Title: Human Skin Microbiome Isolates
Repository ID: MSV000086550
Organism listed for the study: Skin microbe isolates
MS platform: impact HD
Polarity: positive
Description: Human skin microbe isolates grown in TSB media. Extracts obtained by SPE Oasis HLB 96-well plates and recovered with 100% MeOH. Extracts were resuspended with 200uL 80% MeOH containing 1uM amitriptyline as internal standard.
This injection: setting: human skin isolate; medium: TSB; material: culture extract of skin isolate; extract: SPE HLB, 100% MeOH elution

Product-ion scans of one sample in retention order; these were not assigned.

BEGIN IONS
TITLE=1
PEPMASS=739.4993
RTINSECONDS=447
739.4988 100
564.4678 2
563.4648 5
499.2750 1
498.2728 7
497.2687 28
469.2717 2
453.2776 1
299.2465 1
198.9564 2
END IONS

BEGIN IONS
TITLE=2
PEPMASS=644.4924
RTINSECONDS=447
344.2163 100
313.2484 18
312.2426 95
299.2450 25
242.2325 23
196.0464 28
179.0170 23
178.0333 19
160.0205 90
122.0008 57
END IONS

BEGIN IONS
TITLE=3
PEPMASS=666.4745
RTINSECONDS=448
666.4745 100
495.2627 4
443.2596 4
442.2550 13
397.2335 3
334.2252 3
312.2877 6
311.2845 24
284.2526 4
283.2506 21
END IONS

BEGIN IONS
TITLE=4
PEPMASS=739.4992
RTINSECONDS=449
739.4986 100
564.4676 2
563.4617 6
499.2772 2
498.2721 8
497.2690 24
469.2737 2
453.2755 1
409.2517 1
198.9559 1
END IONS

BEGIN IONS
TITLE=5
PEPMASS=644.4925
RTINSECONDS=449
345.2216 18
344.2163 74
313.2470 27
312.2432 98
299.2459 21
196.0449 27
179.0184 17
178.0326 19
160.0205 100
122.0017 70
END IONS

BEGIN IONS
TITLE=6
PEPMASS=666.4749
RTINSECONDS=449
666.4737 100
663.4794 6
496.2606 5
495.2641 7
443.2572 5
442.2543 16
312.2864 11
311.2837 65
284.2539 14
283.2507 79
END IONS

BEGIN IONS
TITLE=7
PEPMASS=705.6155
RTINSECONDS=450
705.6117 44
703.4548 91
537.4902 15
509.4540 22
424.3550 21
423.3519 52
406.3322 19
405.3411 49
194.9837 100
115.0598 97
END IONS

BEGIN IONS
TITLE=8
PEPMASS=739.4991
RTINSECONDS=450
739.4992 100
564.4653 3
563.4650 4
499.2780 2
498.2737 7
497.2689 27
469.2693 2
453.2839 1
299.2480 2
198.9555 2
END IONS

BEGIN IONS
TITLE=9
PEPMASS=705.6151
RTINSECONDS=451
705.6130 43
703.4575 99
537.4850 15
509.4561 20
423.3517 45
406.3316 24
405.3415 60
387.3317 17
194.9840 100
115.0598 80
END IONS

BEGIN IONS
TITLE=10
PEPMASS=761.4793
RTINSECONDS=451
761.4806 100
535.4354 8
520.2552 9
519.2513 29
437.1827 6
287.1854 4
219.0562 3
200.0371 5
194.9845 23
126.0294 4
END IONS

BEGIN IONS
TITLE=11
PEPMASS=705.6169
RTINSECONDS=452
705.6110 30
703.4555 100
509.4545 11
423.3509 30
406.3334 18
405.3417 29
387.3325 10
291.2578 9
194.9843 62
115.0594 73
END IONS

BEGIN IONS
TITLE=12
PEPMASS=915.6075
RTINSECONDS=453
915.6072 100
912.6862 1
579.4510 1
END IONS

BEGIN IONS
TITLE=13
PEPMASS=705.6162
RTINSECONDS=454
705.6157 25
703.4567 100
702.4681 12
509.4556 14
423.3511 28
406.3335 13
405.3405 30
387.3282 9
194.9840 61
115.0595 58
END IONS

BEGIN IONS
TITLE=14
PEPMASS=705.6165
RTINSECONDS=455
705.6118 28
703.4573 100
702.4716 16
509.4559 13
423.3536 26
406.3365 12
405.3414 29
194.9844 68
116.0437 9
115.0599 64
END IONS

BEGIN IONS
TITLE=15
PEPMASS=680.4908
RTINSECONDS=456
680.4907 100
537.4854 4
509.4545 9
457.2752 4
456.2702 13
397.3352 4
334.2249 4
311.2828 7
198.9562 4
115.0591 4
END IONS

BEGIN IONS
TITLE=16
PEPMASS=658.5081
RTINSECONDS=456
467.4021 17
345.2188 24
344.2167 100
313.2496 22
312.2415 79
242.2324 20
194.9841 54
178.0337 16
160.0212 67
122.0006 52
END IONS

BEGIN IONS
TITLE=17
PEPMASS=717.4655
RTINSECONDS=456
717.4581 13
545.4517 5
523.4673 16
498.2796 12
497.2768 35
311.2842 17
284.2556 7
283.2512 50
255.2187 16
194.9839 100
END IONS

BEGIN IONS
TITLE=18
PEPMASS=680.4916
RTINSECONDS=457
680.4910 100
537.4846 3
510.4553 4
509.4548 8
456.2726 12
410.2629 3
366.1975 4
334.2271 6
311.2818 4
115.0588 3
END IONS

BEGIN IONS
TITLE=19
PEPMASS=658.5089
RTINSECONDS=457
384.2488 15
345.2202 23
344.2164 100
313.2589 17
312.2432 85
242.2314 23
194.9833 31
179.0173 13
160.0205 74
122.0006 51
END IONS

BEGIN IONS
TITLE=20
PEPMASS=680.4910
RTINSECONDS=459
680.4908 100
537.4882 5
509.4522 6
457.2766 3
456.2698 18
366.2012 4
334.2266 5
311.2848 7
198.9544 5
115.0607 4
END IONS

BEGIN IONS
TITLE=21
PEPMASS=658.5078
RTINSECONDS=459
467.4055 24
345.2182 27
344.2156 100
313.2472 21
312.2439 81
242.2337 16
196.0443 15
194.9838 65
160.0212 68
122.0005 62
END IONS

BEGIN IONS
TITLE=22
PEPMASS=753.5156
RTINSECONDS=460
753.5126 87
751.4984 6
750.4918 9
712.3897 20
711.3826 59
710.3854 52
709.3830 100
511.2859 7
497.2721 11
198.9549 12
END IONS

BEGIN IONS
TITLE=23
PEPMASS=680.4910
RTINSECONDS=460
680.4901 100
537.4853 3
509.4500 6
457.2737 3
456.2697 16
410.2629 4
397.3375 2
334.2271 6
311.2831 5
198.9541 5
END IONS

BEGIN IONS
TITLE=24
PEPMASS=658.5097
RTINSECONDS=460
655.4355 28
460.2923 20
345.2185 29
344.2166 100
313.2506 23
312.2412 92
196.0440 27
194.9838 50
160.0205 93
122.0009 46
END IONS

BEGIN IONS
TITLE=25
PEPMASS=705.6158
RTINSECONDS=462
705.6140 28
703.4597 37
702.4743 21
509.4567 21
423.3537 32
405.3416 36
283.2512 34
230.0535 39
194.9834 100
115.0592 79
END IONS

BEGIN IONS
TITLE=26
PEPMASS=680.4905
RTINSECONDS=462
680.4893 100
677.4892 7
537.4849 8
510.4583 6
509.4537 16
456.2697 13
311.2834 10
297.2668 8
198.9557 10
115.0590 12
END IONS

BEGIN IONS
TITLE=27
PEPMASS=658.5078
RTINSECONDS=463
656.4337 70
655.4324 77
461.2955 30
460.2905 100
445.2682 26
344.2154 46
312.2428 45
194.9841 94
160.0213 40
122.0016 28
END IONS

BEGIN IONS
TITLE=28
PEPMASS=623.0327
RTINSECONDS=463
623.0312 100
558.0167 28
540.0042 97
477.9862 37
475.9905 21
455.9828 19
415.9672 13
413.9713 12
393.9622 21
331.9443 8
END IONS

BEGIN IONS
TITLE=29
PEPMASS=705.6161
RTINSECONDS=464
705.6148 24
703.4626 29
509.4541 15
423.3526 28
406.3304 16
405.3428 32
291.2563 14
230.0513 15
194.9839 100
115.0600 65
END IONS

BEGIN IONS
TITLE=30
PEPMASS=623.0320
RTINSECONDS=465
623.0317 100
558.0158 29
540.0042 93
477.9854 33
475.9883 20
455.9822 16
415.9679 15
413.9686 13
393.9643 21
331.9442 11
END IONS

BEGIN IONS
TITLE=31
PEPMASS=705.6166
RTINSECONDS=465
705.6116 42
703.4568 31
509.4540 17
423.3510 44
406.3291 19
405.3401 48
283.2531 30
230.0532 37
194.9838 100
115.0598 91
END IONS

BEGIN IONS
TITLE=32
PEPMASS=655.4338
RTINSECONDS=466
655.4338 91
653.2861 4
461.2943 29
460.2907 100
446.2722 7
445.2711 28
311.2895 6
297.2707 7
283.2516 18
269.2370 5
END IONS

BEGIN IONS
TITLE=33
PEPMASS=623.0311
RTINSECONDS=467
623.0312 100
558.0146 30
540.0034 99
477.9863 36
475.9904 22
455.9837 17
415.9673 12
413.9700 13
393.9633 18
331.9435 10
END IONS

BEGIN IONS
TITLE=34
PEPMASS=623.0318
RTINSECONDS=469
623.0312 100
558.0137 31
540.0034 96
477.9856 39
475.9897 19
455.9827 16
415.9666 10
413.9706 12
393.9646 17
331.9427 10
END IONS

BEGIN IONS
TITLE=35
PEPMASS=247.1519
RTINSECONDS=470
189.0940 2
165.0917 8
154.0514 4
148.0634 21
125.0633 7
124.0609 100
120.0551 4
107.0316 11
83.0278 3
END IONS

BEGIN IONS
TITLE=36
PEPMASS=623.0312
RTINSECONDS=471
623.0315 99
558.0142 27
540.0033 100
477.9846 40
475.9889 21
455.9823 20
415.9675 13
413.9711 15
393.9622 22
331.9465 10
END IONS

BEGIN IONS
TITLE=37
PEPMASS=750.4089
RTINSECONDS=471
750.4117 3
713.3869 3
712.3821 22
711.3815 48
710.3860 44
709.3826 100
694.3492 2
674.5685 2
198.9556 4
END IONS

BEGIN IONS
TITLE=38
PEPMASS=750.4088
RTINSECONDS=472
713.3832 2
712.3808 23
711.3824 58
710.3849 46
709.3820 100
693.3481 2
END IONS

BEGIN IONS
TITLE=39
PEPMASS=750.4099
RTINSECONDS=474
713.3860 2
712.3851 23
711.3820 56
710.3848 49
709.3827 100
198.9537 3
END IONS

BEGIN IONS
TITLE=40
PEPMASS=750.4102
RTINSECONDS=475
713.3884 4
712.3851 19
711.3832 49
710.3857 43
709.3820 100
693.3464 2
198.9550 2
END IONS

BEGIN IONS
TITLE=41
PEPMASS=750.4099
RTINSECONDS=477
713.3880 3
712.3848 19
711.3813 52
710.3857 46
709.3826 100
283.2515 4
198.9551 4
END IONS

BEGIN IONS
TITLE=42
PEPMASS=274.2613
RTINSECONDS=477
274.2618 100
257.2511 7
256.2488 19
254.2334 11
218.0952 5
212.2155 7
203.0657 6
146.0364 6
106.0567 9
88.0464 5
END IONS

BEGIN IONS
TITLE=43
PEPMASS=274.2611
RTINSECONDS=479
274.2624 100
257.2587 7
256.2481 22
254.2376 6
233.1178 6
230.1271 6
117.0429 6
106.0572 8
88.0446 10
END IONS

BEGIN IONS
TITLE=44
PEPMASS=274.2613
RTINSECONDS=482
274.2607 100
256.2487 23
254.2405 6
233.1175 6
230.1266 7
204.0752 8
100.0442 6
88.0463 8
END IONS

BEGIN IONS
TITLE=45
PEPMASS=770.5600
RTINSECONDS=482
770.5614 61
380.3070 13
369.3452 9
368.3449 31
340.3127 31
312.2868 25
311.2838 84
284.2525 18
283.2507 100
194.9849 15
END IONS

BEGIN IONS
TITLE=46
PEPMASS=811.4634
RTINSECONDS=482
811.4641 100
809.4781 3
753.4647 2
740.4539 6
570.2376 6
569.2352 22
437.1856 3
270.9672 3
216.9062 3
198.9572 4
END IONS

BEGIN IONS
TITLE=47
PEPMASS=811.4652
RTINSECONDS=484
811.4644 100
809.4524 2
740.4564 5
570.2404 5
569.2308 22
306.0844 3
216.9035 2
198.9585 4
195.0779 3
END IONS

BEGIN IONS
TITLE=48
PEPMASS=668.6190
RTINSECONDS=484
668.6193 37
666.6469 3
665.4239 4
312.2859 25
311.2846 100
284.2548 16
283.2505 85
226.9375 4
158.9409 4
90.9466 3
END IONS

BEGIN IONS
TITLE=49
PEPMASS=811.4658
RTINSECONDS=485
811.4636 100
753.4734 3
741.4588 2
740.4476 4
571.2458 3
570.2442 3
569.2377 21
270.9689 2
216.9058 3
198.9543 4
END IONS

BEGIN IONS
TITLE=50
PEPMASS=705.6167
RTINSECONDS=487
705.6160 45
703.4562 29
509.4566 20
424.3516 22
423.3540 49
406.3336 20
405.3402 38
397.3350 19
194.9843 100
115.0598 85
END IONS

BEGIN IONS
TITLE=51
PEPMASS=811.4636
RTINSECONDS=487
811.4641 100
741.4632 2
740.4608 2
739.4427 2
570.2436 8
569.2357 26
437.1841 3
101.0302 2
END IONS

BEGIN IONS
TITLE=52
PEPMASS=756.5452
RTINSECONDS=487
754.4688 5
753.4700 12
712.3823 11
678.5985 11
677.5898 52
676.5854 100
398.3558 5
370.3268 8
198.9548 6
194.9841 5
END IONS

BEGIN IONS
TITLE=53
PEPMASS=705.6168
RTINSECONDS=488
705.6185 43
703.4603 22
510.4567 13
509.4497 21
424.3555 20
423.3518 38
406.3397 18
405.3415 34
194.9840 100
115.0597 85
END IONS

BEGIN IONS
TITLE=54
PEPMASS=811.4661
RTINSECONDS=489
811.4644 100
809.4771 2
753.4653 2
740.4533 5
571.2327 4
570.2380 7
569.2386 21
329.0138 4
198.9603 4
196.9801 2
END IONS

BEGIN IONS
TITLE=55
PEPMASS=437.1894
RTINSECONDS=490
437.1878 100
435.2711 4
435.1978 2
229.1397 3
100.0816 3
64.9415 2
END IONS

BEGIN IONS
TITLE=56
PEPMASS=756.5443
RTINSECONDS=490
754.4676 8
753.4699 17
712.3931 6
678.5916 14
677.5881 53
676.5865 100
398.3535 8
370.3257 9
198.9552 8
194.9832 5
END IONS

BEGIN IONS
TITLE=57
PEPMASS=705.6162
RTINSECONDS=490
705.6146 26
703.4541 31
509.4534 16
423.3539 32
406.3338 24
405.3422 31
387.3354 11
194.9841 100
116.0443 12
115.0595 74
END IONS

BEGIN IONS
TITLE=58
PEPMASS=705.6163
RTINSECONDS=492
705.6172 41
703.4578 45
441.3641 17
424.3528 17
423.3517 31
406.3333 21
405.3412 64
291.2571 14
194.9844 100
115.0598 61
END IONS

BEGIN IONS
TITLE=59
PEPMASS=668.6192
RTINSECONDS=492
668.6228 28
665.4202 4
550.4553 3
437.1827 5
313.2949 7
312.2860 33
311.2841 100
284.2553 22
283.2511 98
158.9418 4
END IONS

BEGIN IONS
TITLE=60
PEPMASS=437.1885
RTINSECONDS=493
437.1885 100
435.2566 3
435.2318 3
435.1891 3
303.1077 4
279.1490 2
237.0962 3
229.1378 3
179.0436 3
158.9417 3
END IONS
